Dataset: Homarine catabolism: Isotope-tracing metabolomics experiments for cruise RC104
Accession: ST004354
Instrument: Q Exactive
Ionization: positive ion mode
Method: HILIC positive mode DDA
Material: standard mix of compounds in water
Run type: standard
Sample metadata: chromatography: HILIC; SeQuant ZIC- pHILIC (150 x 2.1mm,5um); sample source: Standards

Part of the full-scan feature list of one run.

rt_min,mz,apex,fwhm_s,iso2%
9.92,131.0815,1.6e4,9,-
9.95,161.9987,2.5e4,26,-
9.95,187.1441,2.0e4,34,-
9.95,244.9345,1.8e4,40,-
9.95,278.9947,1.8e4,14,-
9.95,222.0240,1.7e4,37,-
9.95,184.1808,1.5e4,74,-
9.95,98.0842,1.5e4,14,-
9.95,121.9732,1.3e4,52,-
9.97,84.0449,1.9e4,27,-
9.97,213.0946,1.5e4,29,-
9.97,396.3946,1.4e4,79,-
9.97,122.9696,1.3e4,11,-
9.99,117.1137,2.5e4,18,-
9.99,215.0888,1.9e4,8,-
10.01,138.0274,1.6e4,42,-
10.01,809.1347,1.5e4,13,-
10.03,244.1179,2.0e4,26,-
10.03,256.2632,1.4e4,18,-
10.06,84.0580,2.4e4,80,-
10.06,439.1009,1.3e4,13,-
10.06,408.1691,1.2e4,17,-
10.08,447.1457,2.1e4,23,-
10.08,438.9975,8.5e3,11,-
10.10,73.5324,2.3e4,32,-
10.10,107.0707,2.0e4,25,-
10.10,226.1073,1.5e4,44,-
10.10,159.0764,1.4e4,13,-
10.10,289.1756,1.3e4,23,-
10.10,115.0949,1.2e4,32,-
10.10,99.0921,1.0e4,9,-
10.10,160.0228,9.5e3,14,-
10.12,272.1425,2.5e4,12,-
10.12,217.0888,2.3e4,50,-
10.12,159.0303,1.7e4,32,-
10.12,187.1441,1.5e4,41,-
10.12,91.0547,1.4e4,30,-
10.12,123.0553,1.2e4,11,-
10.12,89.0602,1.1e4,9,-
10.12,142.0030,1.1e4,11,-
10.14,808.1327,2.6e4,16,-
10.14,112.0620,2.5e4,13,-
10.14,151.1310,2.2e4,17,-
10.14,77.0392,1.4e4,14,-
10.14,195.0878,1.4e4,51,-
10.14,467.0686,1.3e4,13,-
10.14,480.0841,1.3e4,13,-
10.14,359.1382,1.3e4,10,-
10.14,83.0861,1.2e4,17,-
10.14,242.0195,1.1e4,21,-
10.16,135.0765,2.4e4,9,-
10.16,186.1852,1.8e4,25,-
10.16,317.0780,1.2e4,8,-
10.16,88.0221,1.1e4,18,-
10.16,261.1432,1.1e4,23,-
10.16,358.2011,8.9e3,13,-
10.19,239.9762,2.1e4,25,-
10.19,130.1339,1.9e4,14,-
10.19,137.9803,1.6e4,46,-
10.19,114.0552,1.6e4,11,-
10.19,135.0279,1.2e4,11,-
10.19,219.0474,1.1e4,8,-
10.19,304.2480,9.5e3,23,-
10.19,135.1938,9.2e3,12,-
10.21,242.0443,2.1e4,15,-
10.21,73.0291,1.8e4,12,-
10.21,501.0629,1.7e4,17,-
10.21,259.0208,1.6e4,19,-
10.21,336.3257,1.5e4,16,-
10.21,166.9801,1.3e4,104,-
10.21,206.1023,1.0e4,22,-
10.23,120.0241,1.9e4,12,-
10.23,117.0661,1.4e4,6,-
10.23,316.0123,1.4e4,19,-
10.23,117.1024,9.6e3,23,-
10.23,119.0398,7.6e3,7,-
10.26,216.0963,2.6e4,32,-
10.26,215.0890,2.0e4,16,-
10.26,98.0717,1.9e4,21,-
10.26,201.0903,1.8e4,13,-
10.26,217.9943,1.5e4,11,-
10.26,293.0540,1.4e4,12,-
10.26,344.0244,1.3e4,9,-
10.26,273.1266,9.3e3,19,-
10.28,199.9964,2.4e4,13,-
10.28,276.0325,2.0e4,20,-
10.28,235.0059,1.5e4,21,-
10.28,243.2067,1.3e4,11,-
10.28,208.1697,1.1e4,16,-
10.28,146.0811,9.4e3,21,-
10.28,286.1013,8.0e3,9,-
10.30,92.0711,1.6e4,20,-
10.30,145.0496,1.2e4,12,-
10.30,299.0711,1.0e4,9,-
10.30,210.0583,9.4e3,15,-
10.32,299.0587,2.7e4,22,-
10.32,334.0807,1.5e4,9,-
10.32,364.9984,1.5e4,19,-
10.32,283.9539,8.5e3,32,-
10.32,126.0350,6.8e3,20,-
